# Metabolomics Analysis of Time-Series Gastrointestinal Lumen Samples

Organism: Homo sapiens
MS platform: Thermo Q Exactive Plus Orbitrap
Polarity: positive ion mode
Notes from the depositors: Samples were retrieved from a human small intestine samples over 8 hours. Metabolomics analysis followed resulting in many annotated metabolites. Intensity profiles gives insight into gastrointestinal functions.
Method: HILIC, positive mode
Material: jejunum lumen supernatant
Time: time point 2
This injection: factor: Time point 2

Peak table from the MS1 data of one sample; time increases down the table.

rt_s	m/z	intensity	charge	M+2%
128	320.135	1.6e5	-	-
128	214.033	6.0e5	1	-
128	214.144	3.9e5	-	-
128	142.087	3.7e5	-	-
128	348.166	2.1e5	-	-
128	125.060	2.0e5	-	-
128	290.124	1.9e5	-	-
128	74.097	2.0e6	-	-
128	169.061	2.8e5	-	-
128	130.087	2.6e5	-	-
128	182.079	1.7e5	-	-
129	60.045	7.5e5	-	-
130	214.147	6.3e5	-	-
130	214.036	3.2e5	-	-
130	77.039	1.5e6	-	-
131	196.180	1.5e5	-	-
132	102.128	1.3e6	-	-
132	348.180	7.1e5	1	32
132	60.045	8.4e5	-	-
132	198.177	2.4e5	-	-
133	163.133	1.0e6	-	-
133	303.123	2.8e5	-	-
133	243.090	5.3e5	-	-
133	207.114	1.9e5	-	-
133	245.087	1.4e5	-	-
134	74.097	2.0e6	-	-
134	101.079	6.1e5	-	-
134	277.082	1.9e5	-	-
134	77.039	1.7e6	-	-
134	214.032	5.8e5	-	-
134	325.322	3.2e5	1	-
135	214.150	4.1e5	-	-
136	144.982	1.1e6	-	-
136	88.112	8.8e5	-	-
136	214.147	5.6e5	-	-
136	340.151	2.8e5	1	-
136	222.043	2.7e5	-	-
136	198.177	2.4e5	-	-
136	263.082	1.9e5	-	-
136	277.137	1.3e5	-	-
137	383.400	1.5e6	1	-
137	295.093	3.2e5	-	-
137	169.061	2.7e5	-	-
137	276.109	2.4e5	-	-
137	126.055	2.2e5	-	-
137	259.072	2.1e5	-	-
137	310.311	1.6e5	-	-
137	208.170	1.4e5	-	-
137	214.957	1.4e5	-	-
137	213.228	1.3e5	-	-
138	243.134	1.7e5	-	-
138	135.102	8.0e5	-	-
138	259.148	6.3e5	-	-
138	134.081	5.4e5	-	-
138	95.049	4.6e5	-	-
138	180.087	2.1e5	-	-
138	106.086	1.9e5	-	-
138	376.343	1.6e5	-	-
138	78.042	1.4e5	-	-
138	111.092	2.3e5	-	-
139	92.037	3.3e5	-	-
139	102.128	1.3e6	-	-
139	163.133	1.1e6	-	-
139	214.144	4.3e5	-	-
140	235.181	8.8e5	1	-
140	107.967	3.9e5	-	-
140	334.150	3.3e5	1	-
140	369.385	2.4e5	-	-
140	142.004	2.0e5	-	-
140	312.092	1.7e5	-	-
140	74.097	2.0e6	-	-
140	378.157	4.1e5	1	-
140	354.139	2.5e5	-	-
140	304.140	2.4e5	-	-
140	198.177	2.3e5	-	-
140	86.060	2.1e5	-	-
141	88.112	9.0e5	-	-
141	214.147	6.1e5	-	-
142	196.181	1.5e5	-	-
142	158.191	3.7e5	-	-
142	99.092	3.1e5	-	-
143	77.039	1.7e6	-	-
143	101.079	6.3e5	-	-
143	140.071	1.8e5	-	-
143	74.097	1.8e6	-	-
143	74.097	1.9e6	-	-
143	312.204	1.4e5	-	-
143	207.114	1.6e5	-	-
144	74.097	2.1e6	-	-
145	200.238	2.3e5	-	-
145	163.133	1.1e6	-	-
145	160.097	2.4e5	-	-
145	180.102	3.9e5	1	-
146	169.076	2.1e5	-	-
146	102.128	1.3e6	-	-
146	60.045	8.4e5	-	-
147	153.066	7.7e5	-	-
147	61.040	5.9e5	-	-
147	214.145	5.3e5	-	-
148	77.039	2.0e6	1	-
148	135.102	8.1e5	1	-
148	214.032	7.1e5	1	-
148	80.050	2.8e5	-	-
148	100.078	1.8e5	-	-
148	158.030	1.5e5	-	-
148	174.186	2.3e5	-	-
149	214.035	4.9e5	-	-
149	214.150	5.1e5	-	-
149	122.099	1.5e5	-	-
149	142.997	1.5e5	-	-
149	60.045	8.3e5	-	-
149	101.079	6.5e5	-	-
150	72.081	1.9e5	-	-
150	101.080	4.7e5	-	-
151	214.068	1.9e5	-	-
151	61.040	5.2e5	-	-
151	168.066	2.3e5	-	-
152	188.107	5.6e5	-	-
152	214.036	3.9e5	-	-
152	74.097	1.9e6	-	-
152	84.045	1.4e5	-	-
153	102.128	1.3e6	1	-
153	214.148	6.0e5	1	-
153	128.071	1.5e5	-	-
153	308.135	1.5e5	-	-
153	166.098	1.8e5	-	-
153	150.128	1.5e5	-	-
153	214.030	5.1e5	-	-
154	77.039	1.6e6	1	-
154	138.092	2.2e5	-	-
154	214.116	1.5e5	-	-
154	60.045	8.9e5	-	-
154	92.037	2.8e5	-	-
155	124.087	4.3e5	-	-
155	358.369	1.1e6	1	-
155	402.359	1.7e5	-	-
156	77.039	1.5e6	-	-
157	101.079	6.2e5	-	-
157	214.034	5.8e5	-	-
157	124.076	3.6e5	-	-
158	214.144	3.6e5	-	-
158	214.151	2.4e5	-	-
158	135.102	6.2e5	-	-
159	163.133	1.1e6	-	-
159	88.112	9.6e5	-	-
159	102.055	2.8e5	-	-
159	344.353	1.7e5	-	-
159	74.097	2.1e6	-	-
159	354.337	2.3e5	1	-
160	108.081	1.7e5	-	-
160	102.128	1.4e6	-	-
160	77.039	1.7e6	-	-
160	142.159	4.1e5	1	-
161	88.112	9.2e5	-	-
163	74.097	1.9e6	-	-
163	92.037	3.3e5	-	-
163	100.078	1.8e5	-	-
164	328.322	1.3e6	1	-
164	404.338	2.7e5	1	-
164	135.102	7.4e5	-	-
165	74.097	1.9e6	-	-
165	316.322	4.0e5	1	-
165	178.123	1.4e5	-	-
165	102.128	1.3e6	-	-
165	174.092	3.6e5	-	-
166	84.064	3.1e5	-	-
166	431.385	8.5e5	-	-
166	198.177	2.2e5	-	-
166	273.254	2.0e5	-	-
166	196.180	1.4e5	-	-
166	127.039	2.8e5	-	-
166	306.159	1.8e5	-	-
167	214.145	4.5e5	-	-
167	199.108	5.6e5	1	-
167	196.178	1.5e5	-	-
167	80.948	1.4e5	-	-
167	72.081	1.9e5	-	-
167	213.228	1.7e5	-	-
167	290.270	1.6e5	-	-
167	214.957	1.6e5	-	-
168	163.133	1.0e6	-	-
168	88.112	8.1e5	-	-
169	340.260	6.5e5	1	-
169	108.081	1.4e5	-	-
169	214.113	1.3e5	-	-
170	214.032	6.0e5	-	-
170	214.150	4.7e5	-	-
170	95.049	4.3e5	-	-
170	136.112	2.6e5	-	-
171	60.045	8.1e5	-	-
172	102.128	1.3e6	-	-
172	300.290	2.9e5	1	-
172	100.078	2.0e5	-	-
172	72.081	1.8e5	-	-
173	460.270	1.5e5	-	-
173	74.097	1.9e6	-	-
174	88.112	9.1e5	-	-
175	121.072	1.3e6	-	-
175	371.364	2.0e5	-	-
175	215.070	1.8e5	-	-
